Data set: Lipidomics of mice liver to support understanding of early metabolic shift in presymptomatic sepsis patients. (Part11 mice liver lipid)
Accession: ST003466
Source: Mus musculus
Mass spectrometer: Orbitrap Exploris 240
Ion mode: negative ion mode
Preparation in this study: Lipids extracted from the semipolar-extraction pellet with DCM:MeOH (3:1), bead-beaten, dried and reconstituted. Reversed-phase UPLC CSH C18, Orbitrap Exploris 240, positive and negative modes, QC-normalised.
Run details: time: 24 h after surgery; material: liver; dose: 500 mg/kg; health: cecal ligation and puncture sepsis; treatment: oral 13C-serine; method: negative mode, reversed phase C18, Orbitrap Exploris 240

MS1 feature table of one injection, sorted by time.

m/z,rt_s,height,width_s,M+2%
497.954,58,6.8e4,3,-
440.941,58,6.5e4,5,-
313.054,58,8.5e4,24,-
810.275,59,2.5e5,3,-
602.302,59,1.8e5,3,44
664.292,59,1.4e5,3,-
748.305,59,1.3e5,3,-
501.100,59,1.3e5,4,-
728.300,59,1.3e5,3,-
552.309,59,1.2e5,4,-
940.234,59,9.4e4,3,-
203.082,59,9.2e4,11,-
670.289,59,7.6e4,3,-
696.293,59,6.7e4,3,-
872.246,60,1.3e5,3,-
878.264,60,8.6e4,3,-
726.312,60,6.8e4,5,-
732.261,60,5.9e4,3,-
313.079,60,1.4e5,4,-
343.227,60,7.1e4,5,-
246.852,60,5.7e4,11,-
474.998,61,5.8e4,7,-
722.223,62,2.3e5,3,-
718.288,62,1.9e5,4,-
640.247,62,1.6e5,4,-
306.937,62,1.2e5,15,-
622.245,62,1.2e5,3,-
660.253,62,1.2e5,4,-
784.195,62,1.1e5,3,-
852.180,62,8.4e4,4,-
738.192,62,7.6e4,3,-
507.975,62,7.3e4,3,-
582.237,62,5.8e4,4,-
640.292,62,5.7e4,3,-
656.318,62,1.5e5,4,-
295.228,62,7.3e4,4,-
246.965,62,7.1e4,11,-
212.946,62,5.7e4,21,-
389.076,63,1.1e5,3,-
790.210,63,7.3e4,4,-
435.081,63,5.6e4,3,-
547.073,64,2.1e5,3,-
762.275,64,1.5e5,4,-
554.302,64,1.4e5,3,-
616.292,64,1.2e5,3,-
560.982,64,1.1e5,2,-
538.315,64,1.1e5,6,-
830.262,64,8.0e4,3,-
678.311,64,7.8e4,3,-
892.233,64,7.7e4,4,-
319.228,64,3.3e5,3,-
373.045,64,2.7e5,3,-
203.087,64,2.1e5,10,-
571.973,64,2.0e5,3,56
507.938,64,1.8e5,3,-
515.957,64,1.5e5,3,-
571.053,64,1.4e5,3,-
525.986,64,1.4e5,3,-
582.002,64,1.3e5,3,-
504.309,64,1.2e5,3,-
544.997,64,1.2e5,3,-
552.273,64,1.2e5,3,-
700.305,64,1.2e5,3,-
475.071,64,1.1e5,3,-
824.246,64,1.0e5,3,-
509.936,64,8.9e4,3,-
534.968,64,8.6e4,3,-
477.067,64,7.7e4,4,-
204.957,64,7.2e4,71,-
519.078,64,7.2e4,3,-
622.289,64,6.5e4,4,-
497.910,64,5.8e4,3,-
630.236,65,1.8e5,3,-
568.265,65,1.4e5,3,-
698.224,65,9.3e4,3,-
616.246,65,6.6e4,2,-
248.849,65,5.9e4,14,-
636.255,65,5.8e4,3,-
526.294,67,8.2e4,3,-
528.273,68,8.9e4,3,-
526.315,69,5.9e4,4,-
590.346,70,1.6e5,4,-
609.038,70,6.5e4,3,-
526.294,74,7.1e4,4,-
507.975,75,1.2e5,4,77
283.031,75,8.3e4,3,-
497.946,75,6.1e4,4,-
473.283,76,1.9e5,4,-
489.259,78,9.9e4,3,-
573.390,79,2.3e5,4,-
492.109,79,5.8e4,12,-
521.991,80,1.8e5,5,83
654.311,80,9.9e4,5,-
211.949,80,9.9e4,10,-
822.232,80,7.9e4,3,-
212.947,80,7.8e4,14,-
512.166,80,6.3e4,9,-
692.278,80,6.3e4,3,-
324.942,80,6.2e4,7,-
225.002,80,6.0e4,5,-
346.018,80,3.4e5,7,-
530.302,80,3.3e5,3,26
592.293,80,2.8e5,4,-
297.047,80,2.7e5,5,24
204.974,80,2.7e5,11,-
533.058,80,2.7e5,3,-
1035.662,80,2.6e5,3,-
252.997,80,2.4e5,6,-
676.305,80,1.8e5,5,-
868.234,80,1.7e5,5,-
598.289,80,1.6e5,3,-
656.299,80,1.5e5,3,-
271.007,80,1.4e5,10,-
563.069,80,1.3e5,3,33
676.245,80,1.2e5,4,-
754.246,80,1.1e5,3,-
557.321,80,1.1e5,4,-
436.059,80,9.9e4,3,-
203.082,80,9.8e4,4,-
660.259,80,9.2e4,5,-
1103.648,80,9.2e4,3,-
465.247,80,8.8e4,8,-
728.247,80,8.7e4,4,-
624.292,80,8.7e4,3,-
373.045,80,8.1e4,3,-
201.071,80,8.1e4,5,-
786.259,80,7.9e4,3,-
257.955,80,7.7e4,12,-
724.288,80,7.4e4,4,-
936.219,80,7.3e4,3,-
952.188,80,6.8e4,3,-
426.031,80,6.7e4,3,-
688.262,80,6.5e4,3,-
662.258,80,5.8e4,3,-
227.496,80,5.8e4,6,-
535.289,80,5.7e4,8,-
666.277,80,5.6e4,3,-
254.957,81,1.8e5,9,-
800.245,81,1.7e5,4,-
806.263,81,1.7e5,5,-
532.020,81,1.3e5,5,-
274.960,81,7.6e4,9,-
246.965,81,7.4e4,9,-
258.952,81,7.3e4,8,-
884.203,81,6.8e4,3,-
744.228,81,6.4e4,3,-
212.911,82,1.0e5,18,-
203.978,82,5.9e4,16,-
493.133,83,1.1e5,3,-
410.898,83,5.7e4,51,-
780.180,84,7.7e4,3,-
520.266,84,3.5e5,3,-
582.236,84,3.4e5,4,-
645.992,84,2.8e5,4,72
650.224,84,2.4e5,3,-
568.247,84,1.7e5,3,-
594.014,84,1.6e5,4,-
497.092,84,1.4e5,3,50
588.252,84,1.2e5,3,-
669.115,84,1.1e5,3,-
633.001,84,1.0e5,3,-
572.384,84,1.0e5,3,-
240.059,84,9.3e4,5,-
666.190,84,8.5e4,4,-
510.237,84,8.0e4,3,-
634.000,84,7.3e4,3,-
550.245,84,6.5e4,3,-
641.377,84,6.2e4,4,-
993.202,85,3.5e5,3,77
976.151,85,2.5e5,3,77
593.097,85,2.4e5,3,25
549.090,85,2.1e5,4,110
608.986,85,2.0e5,4,64
203.087,85,2.0e5,4,-
619.017,85,1.9e5,3,-
656.021,85,1.6e5,3,-
373.045,85,1.5e5,3,-
590.065,85,1.5e5,4,-
696.304,85,1.3e5,4,-
1013.131,85,1.3e5,3,-
620.095,85,1.2e5,3,-
623.955,85,1.2e5,3,-
635.001,85,1.1e5,3,-
203.074,85,1.1e5,3,-
1012.127,85,1.1e5,3,-
621.957,85,1.0e5,3,-
583.985,85,9.9e4,3,-
632.002,85,9.0e4,3,-
544.038,85,8.7e4,3,-
764.292,85,7.5e4,3,-
625.953,85,7.5e4,3,-
224.028,85,7.0e4,5,-
225.025,85,5.8e4,5,-
458.861,85,5.6e4,7,-
733.047,85,9.4e4,3,-
241.056,85,6.5e4,3,-
599.320,87,3.4e5,3,-
485.338,88,2.6e5,4,-
678.978,88,1.0e5,3,-
608.252,89,1.7e5,4,-
546.281,89,1.4e5,4,-
524.299,89,8.8e4,3,-
676.239,89,7.5e4,4,-
462.080,89,1.6e5,3,-
464.077,89,1.3e5,3,-
426.103,90,2.4e5,3,60
563.033,90,1.7e5,3,29
417.207,90,1.0e5,3,-
592.362,91,6.5e4,4,-
637.052,91,5.9e4,3,-
554.346,95,2.4e5,4,-
436.283,96,8.2e4,4,-
234.761,97,6.7e4,31,-
232.764,98,9.0e4,28,-
219.175,98,1.7e5,5,-
466.294,100,1.6e5,3,-
683.057,100,7.3e4,3,40
560.819,102,5.9e4,37,-
205.840,104,2.1e5,28,-
209.834,104,8.8e4,24,-
207.837,106,2.1e5,29,-
215.868,106,1.4e5,55,-
217.866,106,1.1e5,32,-
257.819,106,1.1e5,47,-
228.846,106,6.5e4,22,-
218.817,106,6.5e4,20,-
491.998,107,8.5e4,4,-
502.027,107,6.8e4,3,-
481.969,107,6.6e4,3,-
445.078,108,1.2e5,4,-
255.822,108,1.1e5,78,-
563.069,109,7.1e4,6,-
694.308,113,5.8e4,4,-
766.307,114,3.4e5,5,-
508.341,114,1.9e5,5,-
834.294,114,1.5e5,5,-
828.277,114,1.2e5,5,-
896.264,114,1.2e5,4,-
585.352,114,1.0e5,4,-
688.290,114,9.5e4,4,-
652.323,114,8.7e4,4,-
782.277,114,8.6e4,5,-
1091.725,114,8.0e4,3,-
772.260,114,7.3e4,4,-
465.247,114,6.8e4,14,-
682.342,114,6.2e4,5,-
850.264,114,6.1e4,5,-
295.043,114,6.0e4,8,-
704.336,114,2.4e5,4,-
558.333,114,2.3e5,5,32
620.323,114,1.9e5,5,-
684.330,114,1.5e5,4,-
756.278,114,9.0e4,4,-
626.321,114,9.0e4,5,51
222.985,114,8.9e4,9,-
502.137,114,8.2e4,36,-
261.892,114,7.9e4,36,-
964.251,114,6.4e4,5,-
704.276,114,6.3e4,4,-
772.323,114,6.3e4,5,-
222.028,114,6.2e4,5,-
716.292,114,6.1e4,3,-
714.291,114,5.9e4,3,-
752.318,114,5.8e4,4,-
274.960,115,8.8e4,7,-
494.106,116,5.9e4,13,-
221.842,116,2.4e5,69,-
249.978,117,1.1e5,8,-
303.939,117,6.7e4,19,-
577.085,118,1.3e5,7,-
491.204,118,1.0e5,3,-
229.874,118,9.7e4,24,-
229.920,118,7.3e4,20,-
225.897,118,7.1e4,19,-
637.053,118,6.9e4,9,-
239.949,118,6.5e4,6,-
594.377,118,1.5e5,5,-
683.005,119,3.1e5,3,51
697.973,119,1.9e5,3,53
664.083,119,1.4e5,3,-
695.976,119,1.4e5,4,-
665.082,119,1.2e5,4,-
686.003,119,1.2e5,4,-
227.493,119,8.6e4,5,-
719.091,120,3.4e5,4,35
695.110,120,3.3e5,4,32
1124.186,120,3.0e5,3,87
623.109,120,3.0e5,3,-
667.115,120,2.7e5,4,-
1160.164,120,2.5e5,3,-
1163.163,120,2.1e5,3,-
616.285,120,2.0e5,4,-
297.047,120,2.0e5,4,-
203.074,120,1.8e5,3,-
201.071,120,1.8e5,3,-
538.268,120,1.5e5,4,-
694.221,120,1.5e5,4,-
743.133,120,1.4e5,4,-
707.019,120,1.3e5,4,-
668.032,120,1.3e5,4,-
658.004,120,1.2e5,4,-
807.064,120,1.2e5,4,-
681.023,120,1.1e5,3,-
664.058,120,1.1e5,3,-
708.019,120,1.1e5,4,-
632.253,120,1.0e5,3,-
830.197,120,9.3e4,4,-
694.112,120,8.9e4,5,-
703.021,120,8.4e4,4,-
580.234,120,6.0e4,6,-
596.278,120,3.0e5,3,-
240.058,120,3.0e5,4,-
241.056,120,2.6e5,4,-
709.019,120,2.4e5,4,53
224.027,120,2.0e5,4,-
225.025,120,1.9e5,3,-
730.039,120,1.7e5,3,-
706.019,120,1.6e5,3,-
746.240,120,1.6e5,3,-
693.033,120,1.5e5,4,-
578.276,120,1.3e5,4,-
762.209,120,1.1e5,3,-
678.026,120,8.9e4,3,-
600.235,120,8.6e4,4,-
705.018,120,7.7e4,5,-
697.018,120,7.3e4,3,-
740.224,120,6.0e4,3,-
565.284,120,5.9e4,7,-
456.160,121,3.2e5,3,-
490.071,121,3.0e5,4,-
457.191,121,2.7e5,3,-
488.074,121,2.3e5,3,-
427.158,121,2.2e5,3,-
461.212,121,1.8e5,3,-
446.132,121,1.5e5,3,-
587.148,121,1.4e5,4,-
525.178,121,1.1e5,3,-
679.024,121,8.1e4,4,-
581.236,121,8.0e4,3,-
469.138,121,6.4e4,3,-
283.243,122,1.8e5,3,-
498.103,122,1.3e5,3,-
428.165,122,1.2e5,3,-
500.100,122,1.1e5,3,-
889.370,122,8.9e4,3,-
548.085,122,7.1e4,2,-
472.156,122,6.7e4,3,-
445.238,122,2.9e5,4,-
417.243,122,1.8e5,3,-
490.111,122,1.2e5,3,-
464.163,122,1.1e5,3,-
495.221,122,5.7e4,3,-
506.325,124,1.3e5,5,-
234.761,126,6.4e4,5,-
577.084,126,8.0e4,3,-
517.240,128,2.2e5,3,-
513.118,128,1.0e5,8,-
537.268,128,8.2e4,6,-
477.141,128,1.6e5,7,-
458.128,128,1.5e5,7,-
700.804,128,9.5e4,11,-
755.507,128,9.2e4,5,-
248.849,128,7.6e4,9,-
461.251,128,6.5e4,6,-
497.156,128,5.9e4,6,-
595.101,128,5.7e4,3,-
339.200,129,2.1e5,5,-
429.266,129,1.9e5,5,-
507.122,129,1.1e5,7,24
643.184,129,1.1e5,4,-
371.066,129,1.1e5,3,-
489.155,129,1.0e5,5,-
280.941,129,8.6e4,7,-
485.156,129,8.4e4,4,-
576.802,129,7.9e4,5,-
800.403,129,7.2e4,3,-
475.160,129,6.7e4,4,-
293.179,129,6.7e4,5,-
201.071,129,6.6e4,7,-
589.390,129,6.1e4,3,-
638.773,129,5.9e4,4,-
734.108,129,5.7e4,4,-
290.934,129,5.6e4,19,-
513.226,130,2.8e5,5,-
429.195,130,2.8e5,3,-
803.397,130,2.4e5,4,84
248.900,130,2.2e5,9,-
297.153,130,2.1e5,5,-
474.192,130,2.0e5,5,-
801.399,130,2.0e5,4,-
683.504,130,2.0e5,3,-
731.507,130,2.0e5,5,-
277.184,130,1.8e5,4,-
291.200,130,1.8e5,3,-
575.196,130,1.7e5,4,-
638.834,130,1.7e5,9,-
604.150,130,1.5e5,4,-
672.137,130,1.4e5,4,-
491.155,130,1.4e5,4,50
265.148,130,1.3e5,4,-
